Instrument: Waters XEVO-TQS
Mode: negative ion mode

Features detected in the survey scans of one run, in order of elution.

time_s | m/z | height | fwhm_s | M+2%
19 | 364.907 | 4.1e6 | 18 | -
19 | 337.252 | 3.5e6 | 16 | -
19 | 178.422 | 2.9e6 | 16 | -
21 | 337.188 | 4.9e6 | 21 | -
21 | 146.923 | 4.3e6 | 18 | -
21 | 299.226 | 3.7e6 | 11 | -
24 | 179.831 | 3.2e6 | 18 | -
24 | 201.278 | 3.1e6 | 11 | -
24 | 158.768 | 2.1e6 | 18 | -
29 | 146.603 | 2.9e6 | 18 | -
50 | 215.170 | 9.8e6 | 20 | -
53 | 140.521 | 9.9e6 | 59 | -
62 | 206.143 | 9.3e6 | 22 | -
64 | 126.116 | 9.2e6 | 75 | -
64 | 123.427 | 7.8e6 | 63 | -
64 | 125.476 | 7.5e6 | 16 | -
67 | 123.491 | 8.7e6 | 75 | -
67 | 125.540 | 8.4e6 | 63 | -
70 | 217.347 | 6.3e6 | 45 | -
72 | 511.177 | 9.0e6 | 11 | -
72 | 511.049 | 8.6e6 | 13 | -
72 | 511.305 | 8.2e6 | 11 | -
72 | 141.353 | 7.2e6 | 42 | -
75 | 485.124 | 6.4e6 | 11 | -
75 | 310.493 | 4.5e6 | 53 | -
78 | 178.486 | 6.4e6 | 34 | -
80 | 150.637 | 6.7e6 | 58 | -
80 | 311.582 | 4.9e6 | 42 | -
83 | 296.602 | 3.9e6 | 45 | -
85 | 228.038 | 9.7e6 | 26 | -
85 | 228.230 | 8.6e6 | 26 | -
85 | 228.294 | 8.5e6 | 24 | -
85 | 228.166 | 7.9e6 | 24 | -
85 | 227.782 | 7.4e6 | 13 | -
85 | 140.457 | 6.6e6 | 55 | -
85 | 228.486 | 4.8e6 | 11 | -
85 | 124.259 | 4.3e6 | 18 | -
88 | 141.289 | 9.6e6 | 47 | -
88 | 227.910 | 8.9e6 | 13 | -
88 | 228.422 | 8.0e6 | 18 | -
